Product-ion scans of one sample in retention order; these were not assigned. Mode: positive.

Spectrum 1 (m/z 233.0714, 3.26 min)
231.102 749
226.121 999
223.058 749
215.132 678
212.088 892
208.125 678
207.134 678
204.155 749
199.096 714
198.054 714
192.043 714
189.051 678
177.000 714
160.984 714
149.101 892
147.040 892
141.086 785
133.063 749
111.080 928
105.032 892

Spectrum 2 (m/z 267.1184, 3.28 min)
267.120 999
265.216 70
257.132 70
252.162 83
249.144 148
249.116 62
245.044 185
231.132 121
229.114 62
224.128 81
199.023 72
191.106 113
191.078 62
186.135 75
186.111 67
173.089 64
171.119 64
171.037 62
169.105 72
163.115 64
162.062 62
130.074 62
124.989 70
123.076 81
121.061 62
119.086 67
119.049 72
107.085 70

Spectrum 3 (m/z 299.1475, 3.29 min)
299.146 999
283.151 272
275.257 136
265.140 147
260.144 97
257.243 272
256.250 86
247.129 93
224.139 136
223.128 97
218.159 97
208.097 93
201.081 100
191.151 93
187.026 93
183.102 140
183.064 90
181.060 147
171.112 86
167.066 104
154.082 97
138.063 143
133.099 186
127.072 136
123.045 90
122.079 90
121.068 90
109.065 93

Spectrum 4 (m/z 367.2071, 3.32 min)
367.209 682
365.189 176
365.136 999
350.205 35
349.200 117
333.169 31
309.168 172
294.130 46
293.138 49
291.158 42
281.192 35
267.155 39
265.138 41
261.085 30
252.126 62
251.122 234
243.154 35
243.097 51
233.116 49
231.165 30
226.106 36
206.083 34
195.099 60
193.144 31
136.052 32
125.097 45
123.003 36
119.081 34

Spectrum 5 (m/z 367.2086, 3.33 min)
367.206 611
365.190 208
365.136 999
349.198 77
309.168 190
293.130 64
291.154 51
275.206 30
271.905 30
253.137 30
252.129 59
251.125 376
243.139 35
243.106 58
211.133 31
209.106 30
202.106 62
193.110 31
189.163 42
185.115 34
184.077 31
183.100 30
182.070 31
181.097 42
176.081 33
149.061 34
135.081 31
133.061 30

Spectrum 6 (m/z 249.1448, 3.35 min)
249.145 999
247.132 97
232.090 60
231.102 68
229.118 62
219.060 60
216.093 62
212.099 60
212.012 57
197.129 60
192.106 54
191.140 65
190.130 57
188.022 60
176.081 87
174.056 57
173.134 54
173.094 92
171.101 62
165.128 68
160.999 57
157.120 57
153.094 57
149.132 73
141.041 68
137.095 57
129.067 54
115.054 60

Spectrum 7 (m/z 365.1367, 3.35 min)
365.135 999
363.210 20
363.173 61
345.203 39
345.160 40
327.163 28
317.230 20
309.164 66
271.990 23
265.136 19
252.131 21
251.122 120
247.160 17
247.135 19
245.136 26
233.096 21
227.123 18
209.159 17
175.091 20
167.068 39
160.067 20
157.102 17
153.091 31
149.064 19
147.076 18
129.085 18
128.061 21
91.058 18

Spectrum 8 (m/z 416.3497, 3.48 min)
416.349 999
397.253 145
379.245 96
378.263 107
372.104 103
361.255 100
361.229 145
361.172 96
358.141 100
305.182 103
292.063 111
261.054 92
247.088 92
237.189 103
234.974 96
233.077 100
221.182 100
192.079 103
172.042 92
169.116 92
153.059 96
147.040 88
142.080 96
139.074 96
133.099 107
127.073 103
109.101 103
91.054 100

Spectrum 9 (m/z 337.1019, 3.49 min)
337.104 999
335.321 34
335.179 346
335.103 38
326.162 34
321.155 42
319.117 34
317.214 42
295.150 39
284.073 38
252.130 41
246.095 39
239.239 34
227.195 38
226.139 36
221.117 38
221.079 38
216.058 36
209.093 44
199.105 34
180.090 36
168.091 36
152.116 36
149.097 34
133.047 33
121.064 34
120.055 53
105.034 34

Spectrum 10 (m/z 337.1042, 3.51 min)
337.104 999
335.183 185
335.142 89
298.166 30
293.089 74
284.210 35
275.077 30
263.093 37
263.022 30
248.114 35
234.091 35
228.086 34
223.099 31
222.117 34
218.159 34
211.073 30
196.097 33
193.075 37
180.018 30
173.136 35
165.099 30
150.054 31
149.147 30
149.060 55
145.090 43
141.091 30
113.061 31
109.103 30

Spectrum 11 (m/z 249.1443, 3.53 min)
249.146 999
231.132 83
229.072 92
227.123 117
221.108 92
219.112 100
209.146 100
209.096 104
201.059 87
195.094 104
191.143 83
191.077 87
189.073 100
185.081 96
181.105 100
175.017 104
167.105 87
163.059 96
160.079 100
159.080 83
154.099 87
150.139 87
140.047 79
138.098 100
116.052 83
115.112 100
108.083 83
101.026 92

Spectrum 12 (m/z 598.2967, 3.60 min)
598.296 999
596.350 35
563.086 34
498.610 34
486.959 35
484.168 32
480.291 36
441.702 37
418.479 36
401.224 64
373.975 36
279.115 34
217.120 35
206.117 32
205.062 31
197.079 31
187.075 40
185.072 67
184.073 719
183.096 31
150.064 31
137.054 48
130.056 31
124.999 152
119.085 35
117.066 31
107.052 32
98.982 47

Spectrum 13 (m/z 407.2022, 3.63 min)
407.204 999
405.223 83
405.184 141
391.241 72
390.231 69
389.198 69
384.136 66
374.194 69
373.190 69
373.137 72
309.168 99
263.158 63
251.125 210
250.091 80
249.180 66
246.136 66
245.135 116
229.099 63
227.030 75
209.113 105
203.148 80
199.149 97
198.085 66
179.102 66
167.146 72
143.119 75
143.101 69
118.049 63

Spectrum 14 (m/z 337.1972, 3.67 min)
337.197 999
335.216 286
335.182 387
335.141 141
321.166 101
321.141 88
320.132 88
318.137 128
317.165 88
301.187 141
293.206 88
265.187 110
255.036 97
254.116 106
251.064 88
232.103 88
221.150 97
221.037 92
205.116 92
199.144 88
185.095 97
183.101 114
178.065 106
162.098 92
121.064 84
106.033 84
105.070 97
99.004 97

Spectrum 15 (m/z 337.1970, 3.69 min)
337.197 681
335.242 170
335.216 256
335.182 999
322.153 170
320.176 163
317.143 163
311.116 163
285.116 186
281.205 178
270.098 170
265.141 194
247.140 248
232.097 194
214.119 170
211.067 201
205.099 178
203.071 178
187.077 170
182.083 380
178.129 155
167.107 178
167.069 186
155.105 155
137.099 201
137.061 186
105.032 194
75.038 170

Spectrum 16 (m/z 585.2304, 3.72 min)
535.202 116
403.145 131
389.151 145
371.142 222
369.123 149
361.149 124
360.148 225
359.149 999
359.106 127
358.138 134
357.130 261
339.124 138
337.105 113
327.122 203
279.099 138
255.106 171
254.091 134
253.084 330
252.090 102
245.080 156
238.107 145
235.078 178
191.076 134
181.044 120
153.050 127
151.038 218
143.090 102
125.057 131

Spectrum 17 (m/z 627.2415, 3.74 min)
525.297 106
488.286 83
418.157 94
417.151 412
400.143 97
385.125 152
382.229 83
366.137 123
355.111 132
281.092 83
277.166 83
261.110 83
223.114 103
219.111 80
210.083 192
209.156 94
209.079 999
192.067 92
191.070 441
181.084 140
181.051 97
170.035 86
167.068 278
166.061 137
149.060 229
135.041 77
121.063 97
103.054 83

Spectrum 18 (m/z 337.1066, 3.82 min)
337.102 999
335.181 140
327.215 43
326.098 45
322.214 55
318.133 47
303.149 45
303.118 49
301.143 53
298.139 60
279.059 45
273.139 43
264.074 43
263.141 43
261.142 45
251.098 55
245.064 43
239.115 43
235.133 47
225.153 45
223.128 64
198.071 43
181.116 70
167.066 96
155.102 78
137.061 51
131.085 55
95.046 55

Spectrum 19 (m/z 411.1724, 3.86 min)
409.652 201
409.253 209
409.209 317
394.259 217
377.260 201
375.250 371
374.228 426
373.228 286
365.093 186
359.225 248
355.206 263
351.142 302
334.175 201
307.152 186
291.123 240
266.104 194
261.184 194
251.167 271
229.081 209
217.082 999
163.077 201
153.089 341
149.097 186
129.037 248
125.095 217
123.044 194
107.082 232
105.030 232

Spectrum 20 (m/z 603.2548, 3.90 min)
601.324 40
601.243 39
573.194 42
543.381 39
525.320 39
515.194 44
471.530 35
468.277 38
433.770 38
412.251 47
400.731 35
387.138 57
386.141 52
385.124 39
367.136 59
366.137 215
365.135 999
289.130 40
285.107 34
262.107 50
261.110 110
256.081 35
219.133 34
193.103 37
192.114 34
185.084 39
150.068 35
109.063 37

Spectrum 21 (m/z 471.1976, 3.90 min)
435.243 163
421.221 121
417.215 121
310.152 269
309.146 999
308.984 95
277.119 125
261.110 659
251.127 91
249.092 110
240.177 91
235.074 95
233.076 136
227.165 110
227.130 95
208.085 91
195.099 91
187.077 110
149.059 114
144.051 98
133.093 98
131.086 121
129.070 102
128.057 95
123.085 87
121.100 95
107.050 136
105.068 91

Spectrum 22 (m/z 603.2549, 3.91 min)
601.285 99
571.218 88
556.060 99
545.255 102
538.336 88
486.586 106
484.286 88
446.794 92
442.258 92
387.145 208
382.135 88
373.241 92
366.139 205
365.238 134
365.181 88
365.134 999
326.198 106
323.200 92
263.129 99
250.075 85
193.086 127
184.098 85
162.070 85
137.059 88
128.061 180
125.066 124
113.995 85
93.066 88

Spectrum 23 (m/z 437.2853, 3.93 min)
437.286 999
435.238 231
417.266 95
416.144 97
373.237 56
362.133 66
331.162 54
331.125 58
317.156 54
314.122 56
293.198 56
272.102 56
259.046 56
246.117 66
230.148 78
227.105 54
212.085 56
204.081 58
199.149 54
183.107 54
177.087 56
163.011 66
145.074 51
143.091 56
122.082 63
121.064 51
119.049 119
117.074 63

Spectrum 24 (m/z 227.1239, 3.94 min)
227.125 999
225.145 108
215.110 66
210.155 66
209.150 134
207.136 168
197.042 68
195.038 68
191.108 166
186.067 68
184.093 77
183.141 88
163.942 66
160.057 71
155.105 66
151.110 106
149.132 97
149.059 280
139.113 77
139.072 66
131.085 71
128.082 74
127.079 66
121.099 66
109.101 80
105.032 128
103.038 66
95.085 120

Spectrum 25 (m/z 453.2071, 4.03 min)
453.207 368
451.266 999
450.257 118
435.224 191
434.205 215
433.208 350
419.203 87
354.661 121
337.191 111
333.151 83
322.135 94
319.159 94
303.127 80
298.149 90
287.147 80
261.108 239
258.102 83
257.024 80
239.165 111
215.022 83
195.082 83
177.967 90
175.080 87
163.071 128
155.073 80
137.058 80
128.061 97
111.045 87

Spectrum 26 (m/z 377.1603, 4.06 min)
313.097 13
295.085 103
289.135 12
277.072 40
260.097 35
259.103 51
258.100 999
237.036 11
219.028 13
215.022 46
209.067 22
198.017 10
197.082 37
197.011 60
189.042 12
179.002 59
173.050 11
160.989 36
149.061 25
105.034 40

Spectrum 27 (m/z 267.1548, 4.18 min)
267.157 999
265.139 154
251.163 67
250.088 67
248.202 74
245.117 77
231.138 77
228.224 67
224.095 74
221.096 87
213.128 74
207.106 84
205.153 70
205.076 80
192.106 67
184.962 84
181.068 67
169.022 67
167.145 94
163.115 70
151.105 77
149.056 117
143.084 67
131.085 84
125.060 67
122.037 74
121.064 70
118.072 70

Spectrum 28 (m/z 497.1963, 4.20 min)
497.198 640
495.336 65
495.287 77
494.319 80
479.307 72
477.293 102
463.277 67
461.314 70
438.183 130
437.174 82
378.185 62
314.118 70
305.207 92
299.149 72
285.136 62
262.107 107
261.108 999
255.102 62
211.132 77
208.065 82
191.107 65
187.018 62
163.079 72
155.103 67
143.086 65
117.070 67
115.050 60
91.052 60

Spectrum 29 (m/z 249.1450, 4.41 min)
249.146 999
247.129 412
247.083 58
235.114 61
233.158 64
233.079 83
229.126 66
215.019 69
213.126 58
211.134 86
206.128 77
197.129 61
195.141 69
166.140 64
162.060 64
160.072 61
156.090 61
147.112 116
144.053 66
141.088 58
137.128 75
137.056 55
123.085 66
121.099 69
120.079 61
117.068 69
107.050 66
105.034 66

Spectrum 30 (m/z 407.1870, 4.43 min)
407.190 999
405.222 83
393.213 49
387.241 52
373.221 59
372.238 104
371.241 193
303.189 45
299.121 49
261.110 43
249.124 49
240.158 99
232.106 52
229.171 47
229.139 70
225.147 47
218.044 52
217.141 67
205.153 43
193.041 43
189.090 43
185.116 52
171.105 49
135.080 45
123.087 47
122.081 43
106.075 43
95.083 45

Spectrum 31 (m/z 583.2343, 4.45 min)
583.236 999
581.357 87
581.275 117
567.295 75
481.477 69
451.230 62
443.220 85
433.762 57
422.253 91
408.007 57
405.185 64
328.713 57
310.867 71
275.048 64
255.137 57
221.145 69
191.151 57
190.078 62
157.100 89
146.092 57
143.085 66
143.067 59
136.078 55
133.084 126
128.062 126
117.074 62
96.049 57
91.067 64

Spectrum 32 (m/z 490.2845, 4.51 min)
490.280 92
471.244 90
470.250 210
469.238 356
452.282 56
367.199 58
366.202 288
365.198 999
323.146 98
300.149 61
299.148 73
281.138 54
279.121 78
277.146 118
245.138 166
236.105 96
235.100 198
233.119 76
228.131 114
227.127 240
191.070 140
189.094 132
171.105 51
149.049 78
147.046 366
145.065 123
103.018 82
101.040 82

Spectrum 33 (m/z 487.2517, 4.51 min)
485.226 105
470.247 292
469.241 999
366.198 129
365.198 955
300.147 99
299.147 362
281.133 93
277.149 120
261.108 190
251.125 123
246.140 102
245.138 929
235.098 213
233.118 117
227.126 967
225.113 129
221.116 99
191.070 184
189.090 166
163.111 105
153.087 93
147.047 175
145.066 196
131.083 126
107.085 178
107.050 126
99.025 111

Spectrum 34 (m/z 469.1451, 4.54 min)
469.145 999
467.262 25
466.251 21
466.209 12
453.254 19
431.229 15
395.329 14
395.242 15
335.665 15
311.184 14
308.240 13
306.174 12
271.122 12
261.108 35
249.117 21
238.124 13
234.079 12
233.074 17
194.971 12
169.088 12
167.105 13
165.093 19
157.110 13
140.120 12
131.084 12
122.065 17
119.090 15
105.069 12

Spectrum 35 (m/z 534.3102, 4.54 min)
534.309 382
411.230 126
410.225 252
409.224 999
401.210 67
367.173 109
357.197 61
345.190 93
341.189 85
323.151 87
280.130 65
279.124 243
236.099 85
235.096 154
233.118 102
231.125 67
191.106 61
191.070 193
149.043 115
148.050 124
147.046 513
145.068 130
134.008 59
125.100 59
121.030 63
119.017 93
103.021 135
99.024 109

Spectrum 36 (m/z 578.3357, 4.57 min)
578.336 759
576.330 124
575.321 116
455.251 96
454.250 575
453.249 999
441.206 176
411.202 137
381.187 171
366.132 116
365.136 241
338.109 166
337.104 274
279.122 109
267.156 98
265.203 93
261.149 93
261.108 127
236.101 111
235.098 287
201.128 119
191.074 497
159.115 91
147.048 575
145.067 111
119.015 104
117.070 101
103.019 295

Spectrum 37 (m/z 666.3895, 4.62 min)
666.389 999
664.373 148
543.314 129
542.310 270
541.302 456
521.327 118
492.798 106
465.278 148
459.222 201
408.666 114
405.481 118
399.247 106
353.190 110
351.208 129
335.208 106
323.152 194
321.166 167
289.169 106
277.146 122
259.151 216
244.150 137
235.099 209
227.142 163
191.071 106
165.059 152
159.091 103
147.045 319
108.088 156

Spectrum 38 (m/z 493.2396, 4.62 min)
493.238 999
473.283 86
459.288 55
419.262 61
416.959 64
406.206 59
373.172 53
323.132 57
307.190 55
303.196 79
279.157 81
277.219 50
266.136 55
255.172 50
253.058 53
241.047 64
239.199 53
235.145 53
227.164 83
227.131 64
219.161 59
213.119 59
209.047 55
162.934 57
134.877 53
119.044 50
113.097 64
109.096 53

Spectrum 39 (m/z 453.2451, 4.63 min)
453.244 999
451.261 284
437.257 95
433.211 103
415.220 95
399.236 126
387.146 77
367.228 80
289.159 69
261.110 86
245.139 112
229.142 86
227.125 195
215.057 69
209.117 83
205.062 72
195.119 69
187.145 118
165.124 98
163.072 75
162.063 69
161.097 69
146.079 77
135.115 95
131.084 77
125.058 69
119.016 77
107.054 89

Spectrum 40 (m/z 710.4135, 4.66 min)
710.416 588
708.411 111
585.326 100
560.405 100
525.648 100
521.731 96
495.255 104
455.183 100
452.760 96
415.754 118
407.241 107
395.179 100
366.137 377
365.197 130
365.137 999
332.184 100
328.151 96
299.194 96
279.129 100
271.171 104
245.148 159
223.150 100
213.093 107
203.066 96
191.146 126
189.084 166
147.052 130
99.042 104

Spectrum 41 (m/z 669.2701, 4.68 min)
669.270 999
667.370 145
665.362 113
609.258 107
549.632 77
544.322 77
528.259 116
477.781 77
438.707 80
429.176 101
377.104 77
373.176 101
353.190 107
346.727 83
337.201 101
298.136 80
253.131 77
249.153 83
236.143 95
212.138 92
191.080 83
187.137 77
181.095 77
155.103 74
141.067 122
131.081 107
121.062 80
118.075 74

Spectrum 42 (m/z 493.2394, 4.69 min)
493.241 999
491.297 26
491.259 64
490.299 27
486.319 24
479.286 23
476.348 26
461.279 26
459.297 32
455.256 25
439.201 29
419.216 23
413.258 30
385.665 23
374.171 24
345.204 22
297.209 24
277.209 24
262.122 23
251.114 34
247.095 29
227.125 31
227.069 23
195.135 25
194.120 23
181.116 26
143.105 34
99.046 22

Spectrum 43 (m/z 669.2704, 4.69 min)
669.274 999
667.356 64
667.275 81
597.867 52
430.190 56
370.198 52
365.129 74
317.220 56
302.179 64
278.100 60
268.148 52
267.158 56
255.817 54
249.095 68
227.139 68
189.092 50
183.118 105
170.102 50
169.097 106
154.078 70
147.077 50
141.071 66
131.085 52
123.098 52
109.101 52
107.048 54
95.047 50
91.052 83

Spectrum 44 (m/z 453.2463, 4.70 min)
453.244 999
451.265 76
451.234 129
451.192 46
450.288 46
435.329 54
415.252 68
397.217 41
390.194 65
375.187 51
369.276 39
347.167 41
298.118 41
251.139 39
245.167 39
245.142 39
245.113 51
227.129 80
192.981 39
183.097 37
165.092 49
145.065 39
143.111 39
138.063 39
131.083 42
105.068 42
105.032 37
97.034 48

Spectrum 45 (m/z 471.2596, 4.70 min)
471.266 85
469.211 149
454.249 243
453.338 82
453.245 718
435.269 103
433.252 76
399.247 111
383.174 100
346.668 79
284.148 108
283.154 281
261.109 319
246.134 85
245.136 363
230.138 76
228.129 246
227.127 999
209.117 103
190.067 85
163.111 85
125.097 135
122.070 76
119.087 76
117.085 76
111.043 76
109.101 85
107.085 132

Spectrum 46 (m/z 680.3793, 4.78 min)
680.372 83
677.403 96
677.366 118
663.875 68
661.383 83
569.511 70
476.244 73
475.259 70
431.760 68
430.068 70
416.235 101
401.044 78
380.214 75
379.214 73
367.141 143
366.140 191
365.134 999
361.758 78
359.160 65
338.105 201
337.106 737
335.220 123
305.197 65
272.257 63
227.126 191
193.110 65
151.074 143
133.063 60

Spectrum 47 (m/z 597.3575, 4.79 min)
597.359 999
595.349 289
595.274 198
461.282 87
451.297 99
419.908 95
409.245 125
353.255 87
353.090 99
329.232 87
297.151 87
285.112 95
255.141 95
252.028 87
241.149 91
231.041 103
230.117 106
210.135 87
204.087 114
192.070 103
175.077 87
167.100 87
163.074 106
143.110 87
137.098 87
131.087 95
130.960 91
119.090 91

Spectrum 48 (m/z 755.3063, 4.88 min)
755.308 999
753.357 137
741.440 74
675.322 63
613.273 76
592.246 85
515.211 94
459.266 76
439.230 76
411.178 60
395.181 87
393.185 87
271.168 58
261.151 74
227.130 78
211.152 63
195.112 67
194.114 72
187.107 87
186.129 58
184.084 72
177.119 58
169.104 94
167.083 65
157.065 99
155.089 90
131.077 96
95.085 94

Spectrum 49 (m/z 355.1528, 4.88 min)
353.221 102
337.207 66
321.208 69
314.661 77
297.136 66
296.133 283
295.132 999
289.207 69
268.144 63
227.068 66
223.173 66
218.074 69
213.056 71
209.079 66
199.071 209
198.064 88
197.058 71
191.139 74
187.115 77
184.049 63
169.084 126
157.088 96
141.069 66
137.130 69
132.086 71
123.082 74
121.099 82
115.055 63

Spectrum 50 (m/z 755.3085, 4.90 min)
755.309 999
752.476 65
752.403 63
614.277 106
575.239 78
515.226 72
455.193 98
365.137 76
346.217 96
314.178 65
279.126 65
271.170 128
253.158 135
245.064 74
235.142 67
195.114 209
193.127 74
193.104 91
185.093 67
184.072 65
179.108 104
175.077 61
155.084 126
155.056 61
143.082 106
129.070 82
105.070 82
93.070 61

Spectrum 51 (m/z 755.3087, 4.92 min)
755.309 999
753.396 72
752.422 68
717.362 56
695.300 93
615.274 72
599.266 66
566.303 56
563.648 56
550.318 66
509.304 58
455.196 95
417.218 60
396.180 70
395.191 78
365.135 70
341.204 58
334.164 58
253.159 109
199.108 76
195.116 103
183.115 83
149.125 56
141.070 80
131.084 87
121.066 74
119.083 116
115.057 56

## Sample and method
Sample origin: Homo sapiens
Mass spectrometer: maXis
Sample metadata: material: skin swab
Title: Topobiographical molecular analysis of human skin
